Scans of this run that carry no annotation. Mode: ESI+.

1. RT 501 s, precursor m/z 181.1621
strong (>30%): 86.122 153.148
medium (5-30%): 69.994 113.126 136.057 154.115
weak (<5%): 67.976 112.143

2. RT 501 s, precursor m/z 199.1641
strong (>30%): 86.058
medium (5-30%): 143.137 153.153 154.107 171.188 181.112
weak (<5%): 68.013 128.077 137.161 172.118 182.131

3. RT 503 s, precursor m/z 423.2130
strong (>30%): 357.198 405.142
medium (5-30%): 279.153 358.169 387.159 406.010
weak (<5%): 404.060

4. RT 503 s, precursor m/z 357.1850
strong (>30%): 198.106 210.130 311.158 312.127
medium (5-30%): 143.007 164.108 171.057 175.040 199.087 211.088 244.088
weak (<5%): 128.077 130.142 153.075 172.087 209.032 245.156 289.191 312.819 339.138

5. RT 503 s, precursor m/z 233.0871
strong (>30%): 86.034 120.086 203.112 204.055
medium (5-30%): 94.059 133.060 147.039 158.056 159.087 161.081 170.142 173.034 174.007 175.112 186.083 187.105 188.125 197.082 205.056 215.095
weak (<5%): 68.009 80.018 110.020 134.159 144.116 146.019 157.134 160.048 161.929 176.097 185.139 189.086

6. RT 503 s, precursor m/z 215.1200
strong (>30%): 120.121 187.160
medium (5-30%): 68.013 170.090 188.026
weak (<5%): 70.027 158.110

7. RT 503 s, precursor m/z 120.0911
strong (>30%): 103.044
medium (5-30%): 93.052
weak (<5%): 115.304

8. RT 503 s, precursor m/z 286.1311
strong (>30%): 127.059 155.076
medium (5-30%): 132.066 156.086
weak (<5%): 171.039 173.089 189.068 211.076 269.160

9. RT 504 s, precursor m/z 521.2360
strong (>30%): 408.256 409.199 478.275 493.235 503.217 504.170
medium (5-30%): 321.084 362.223 377.174 390.038 406.151 410.321 419.067 447.280 454.085 455.166 475.110 476.198 477.179 479.200 485.154 492.338 502.142 505.089 512.466
weak (<5%): 254.210 375.135 376.081 407.193 430.170 459.131 460.237 464.200 484.208 493.929 511.697

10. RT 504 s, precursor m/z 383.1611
strong (>30%): 183.184 211.187 268.152 311.166
medium (5-30%): 184.141 212.072 269.023 270.136 286.191 312.143 355.138 356.130 366.081
weak (<5%): 287.178 296.102 308.160 309.202 326.123 337.256 338.126 354.181 365.199

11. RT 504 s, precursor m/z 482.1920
strong (>30%): 446.119 463.125 464.165 465.141
medium (5-30%): 272.269 298.036 304.143 320.231 321.149 322.174 337.240 349.124 350.002 365.063 369.075 370.070 382.998 407.204 408.107 413.110 414.253 416.132 417.397 421.154 425.061 434.251 435.172 436.159 437.157 438.138 439.013 447.217 453.085 454.047 455.235 473.122

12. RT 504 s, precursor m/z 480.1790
strong (>30%): 321.199 414.168 462.105 463.172
medium (5-30%): 252.059 291.048 302.175 303.170 315.204 318.104 320.216 323.804 326.250 336.105 349.308 350.993 352.076 361.906 366.238 368.143 394.103 408.141 409.116 411.246 415.131 426.277 434.117 435.033 436.089 441.995 444.131 445.098 451.114 452.290 453.174 464.144

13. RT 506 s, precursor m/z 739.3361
strong (>30%): 302.116 353.223 381.209 438.204 569.278
medium (5-30%): 268.170 303.046 354.157 359.157 382.152 392.210 410.247 411.241 420.231 439.195 551.246 570.284 626.225 721.289
weak (<5%): 240.199 250.125 278.133 325.217 360.122 365.138 393.181 482.205 523.312 552.209 627.248 664.287 703.185 722.357

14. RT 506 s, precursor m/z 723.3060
strong (>30%): 553.226 648.281 695.292 705.286
medium (5-30%): 353.269 381.169 438.186 535.265 554.218 592.280 610.223 649.378 677.335 696.371 706.302
weak (<5%): 382.076 422.231 456.307 497.175 507.236 536.269 551.174 552.182 593.255 620.237 621.228 630.216 678.471 687.293 707.472

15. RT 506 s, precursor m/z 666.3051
strong (>30%): 591.291 638.352 648.292
medium (5-30%): 353.255 381.169 449.098 478.177 496.257 535.200 553.220 563.253 573.178 592.265 620.278 639.311 649.343
weak (<5%): 268.184 382.220 383.169 438.257 456.127 494.296 497.344 507.519 536.089 554.165 569.249 604.305 647.631

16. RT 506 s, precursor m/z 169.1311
strong (>30%): 92.996 98.041 123.038 141.114 153.961

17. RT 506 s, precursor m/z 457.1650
strong (>30%): 391.140 439.163
medium (5-30%): 313.134 392.084 421.126 438.335 440.100

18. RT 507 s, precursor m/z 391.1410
strong (>30%): 198.077 244.117 345.182 346.145
medium (5-30%): 128.127 143.078 171.087 175.108 199.143 226.081 245.094 347.131
weak (<5%): 120.076 129.057 130.023 147.070 152.991 277.038 323.184 373.168

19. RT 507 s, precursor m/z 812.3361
strong (>30%): 784.317 794.297 795.344
medium (5-30%): 415.037 416.247 444.093 472.132 628.404 641.441 642.216 695.319 697.193 699.239 713.194 714.381 741.209 785.344
weak (<5%): 318.181 370.233 387.212 398.088 399.187 526.228 557.173 571.133 586.149 638.251 656.114 665.001 681.096 696.206 698.262 727.503 783.113 786.124 802.803

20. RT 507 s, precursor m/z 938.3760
strong (>30%): 902.455 920.340
medium (5-30%): 635.414 794.286 864.456 872.337 894.341 903.490 906.228 911.349 921.304 922.128
weak (<5%): 399.043 456.111 510.149 528.153 578.223 637.316 653.450 697.053 699.809 750.310 779.667 795.218 823.740 824.484 854.450 863.286 877.132 884.316 885.114 897.158 898.153 910.263 915.410 929.709

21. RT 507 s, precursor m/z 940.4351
strong (>30%): 904.318 922.290 923.278
medium (5-30%): 598.471 616.157 624.191 685.053 752.142 768.350 778.257 794.230 795.297 825.385 826.252 828.328 842.011 843.127 844.911 852.381 882.738 884.387 886.245 895.252 896.393 897.223 903.659 905.322 907.169 912.512 913.243 916.017 921.312 925.173 926.308 930.894 931.576

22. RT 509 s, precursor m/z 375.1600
strong (>30%): 218.047 228.214 272.081 346.190 347.200 357.148
medium (5-30%): 190.071 199.063 219.064 226.150 243.093 262.129 273.153 300.150 301.119 330.175 356.070 358.170
weak (<5%): 121.026 189.009 229.006 260.218 261.223 263.115 264.061 284.706 313.978 318.139 328.185 329.149 339.174 348.261

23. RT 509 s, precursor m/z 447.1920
strong (>30%): 419.224
medium (5-30%): 261.066 277.080 300.146 334.159 401.219 420.274 429.180
weak (<5%): 233.180 279.162 318.171 384.250 402.445 418.150

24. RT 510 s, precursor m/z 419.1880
strong (>30%): 345.154
medium (5-30%): 272.164 317.180 318.140 334.135 346.114 401.168 402.134
weak (<5%): 300.143 403.172

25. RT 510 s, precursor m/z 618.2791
strong (>30%): 549.176 551.239 552.315 581.229 582.289 590.246 600.223
medium (5-30%): 213.046 252.316 268.297 335.164 396.067 422.116 422.737 430.941 484.820 487.151 490.139 511.009 516.149 520.262 521.186 541.229 550.078 561.666 572.304 579.541 588.309 591.182 599.256 601.098 601.780 603.116 608.778 609.600
weak (<5%): 560.330

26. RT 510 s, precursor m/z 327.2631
strong (>30%): 253.151 310.262
medium (5-30%): 197.134 214.142 225.204 239.163 242.154 254.165 311.195
weak (<5%): 131.068 154.051 226.005 299.351

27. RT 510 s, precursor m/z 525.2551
strong (>30%): 412.200 440.124 459.104 480.162 489.149 497.229 506.205 507.195 508.213
medium (5-30%): 243.119 258.928 284.125 297.828 337.292 363.071 381.119 392.262 395.124 397.979 404.275 411.053 434.014 435.121 441.215 451.274 454.031 465.203 471.125 479.178 481.045 482.066 485.372 490.077 496.219 498.181 515.594

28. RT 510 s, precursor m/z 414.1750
strong (>30%): 244.139 339.137
medium (5-30%): 169.163 245.125 301.164 311.164 340.076
weak (<5%): 141.106 171.149 268.171 396.237 396.916

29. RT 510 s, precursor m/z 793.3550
strong (>30%): 730.161 756.403 758.200 764.268 774.241 775.325 776.252
medium (5-30%): 383.087 424.121 509.348 551.202 557.162 568.229 578.188 581.299 622.225 647.086 661.293 663.260 681.023 698.789 703.449 719.349 726.198 727.148 728.385 732.189 736.409 739.520 740.136 749.257 757.266 765.478 766.862 777.409 783.815

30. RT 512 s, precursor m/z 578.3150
strong (>30%): 465.255 534.308 550.277 560.227 561.207
medium (5-30%): 183.104 351.242 368.180 391.313 408.243 420.309 421.305 436.316 437.318 447.194 464.143 466.176 476.166 481.252 493.203 505.246 509.260 521.230 532.271 533.270 535.365 551.271
weak (<5%): 392.170 419.237 422.271 438.333 448.226 477.309 491.240 504.170 522.213

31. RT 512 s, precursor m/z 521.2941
strong (>30%): 408.169 493.308 503.211
medium (5-30%): 238.178 268.065 311.158 351.180 379.163 380.114 391.259 409.104 419.293 434.274 436.290 476.234 477.205 494.236 504.308
weak (<5%): 183.042 239.083 269.158 311.849 322.125 323.136 352.122 353.184 381.096 420.162 424.168 435.163 437.230 438.075 449.302 464.196 475.252 478.068

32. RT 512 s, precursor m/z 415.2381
strong (>30%): 133.050 177.125 221.027 327.220 371.189
medium (5-30%): 219.158 239.070 257.113 265.063 283.194 309.197 339.094 353.152 386.101 387.112 396.199 397.178 398.132
weak (<5%): 131.127 175.022 189.009 195.086 223.080 250.145 255.111 270.104 284.052 285.159 311.176 340.040 357.141 370.229 372.037

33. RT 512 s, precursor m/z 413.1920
strong (>30%): 257.167 284.139 339.229 368.176 384.109 385.111 386.119 395.151 396.180
medium (5-30%): 202.006 212.085 220.099 230.132 266.073 283.064 285.056 297.113 300.178 311.178 314.098 322.213 324.289 340.180 341.091 342.018 357.179 366.082 367.149 369.422 370.126 371.036 378.102 382.042 383.099 394.196 397.266

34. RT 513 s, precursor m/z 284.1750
strong (>30%): 129.965 171.096 239.141
medium (5-30%): 155.038 169.937 213.088 224.270 238.295 240.180 241.001 242.004 256.051 257.103 261.263 265.064 266.917 280.869
weak (<5%): 143.106 153.016 156.171 158.072 171.979 188.124 191.953 193.101 209.141 215.234 220.213 223.168 255.023 258.176 265.910 279.079

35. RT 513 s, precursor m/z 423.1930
strong (>30%): 357.162 405.171
medium (5-30%): 279.123 358.103 387.222 406.218
weak (<5%): 280.120 388.164 394.086 395.135 404.338

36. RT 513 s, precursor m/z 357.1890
strong (>30%): 198.061 210.166 311.103 312.125
medium (5-30%): 142.993 164.054 171.080 175.128 199.015 244.117
weak (<5%): 130.030 147.086 153.008 165.013 211.096 226.243 245.148 339.109

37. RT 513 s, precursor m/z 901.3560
strong (>30%): 367.180 634.280 691.310 786.293 882.283 883.384
medium (5-30%): 459.197 519.286 535.171 576.177 632.226 692.337 712.244 758.311 760.866 785.440 801.224 802.223 835.261 836.142 837.417 864.090 865.231 872.445 875.055 884.379 885.468 892.073 892.992
weak (<5%): 368.128 560.181 625.187 635.168 690.040 714.261 860.613

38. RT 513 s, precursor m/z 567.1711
strong (>30%): 343.117 464.138 510.141 521.213 539.190 549.190
medium (5-30%): 225.093 240.148 269.338 325.120 344.236 397.077 408.032 436.155 455.995 465.128 482.297 483.160 492.129 522.151 550.104
weak (<5%): 240.936 252.059 267.874 284.846 351.154 435.384 436.903 454.034 462.945 475.062 511.041 520.427

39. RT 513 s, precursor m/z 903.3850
strong (>30%): 367.166 368.166 634.321 635.237 692.269 787.294 884.312 885.350
medium (5-30%): 519.108 535.149 603.214 632.478 633.234 636.287 684.744 691.231 693.260 714.213 715.330 758.300 760.328 769.296 780.144 785.911 788.346 809.147 837.328 854.869 856.052 866.117 867.118 868.091 874.365 886.441 893.910
weak (<5%): 865.098

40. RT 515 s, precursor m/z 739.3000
strong (>30%): 302.153 353.209 381.236 410.221 438.217 569.256
medium (5-30%): 268.148 303.175 354.198 359.085 382.204 392.165 411.244 420.255 439.217 482.193 551.265 552.201 570.256 626.274 721.272
weak (<5%): 239.123 240.152 250.085 278.102 296.181 359.966 363.167 365.220 393.171 421.172 483.218 627.183 664.328 665.249 722.254

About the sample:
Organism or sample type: Trichophyton erinacei
Mass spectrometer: Orbitrap Fusion
Study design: Culture broth extracts of the dermatophyte Trichophyton erinacei type strain were profiled by LC-MS and molecular networking to detect beta-lactam antibiotics. A pure penicillin G standard was run for comparison.
Run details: medium: Sabouraud dextrose broth; strain: IMI 101051; extract: HP-20 resin, acetone eluate; material: culture broth extract
Data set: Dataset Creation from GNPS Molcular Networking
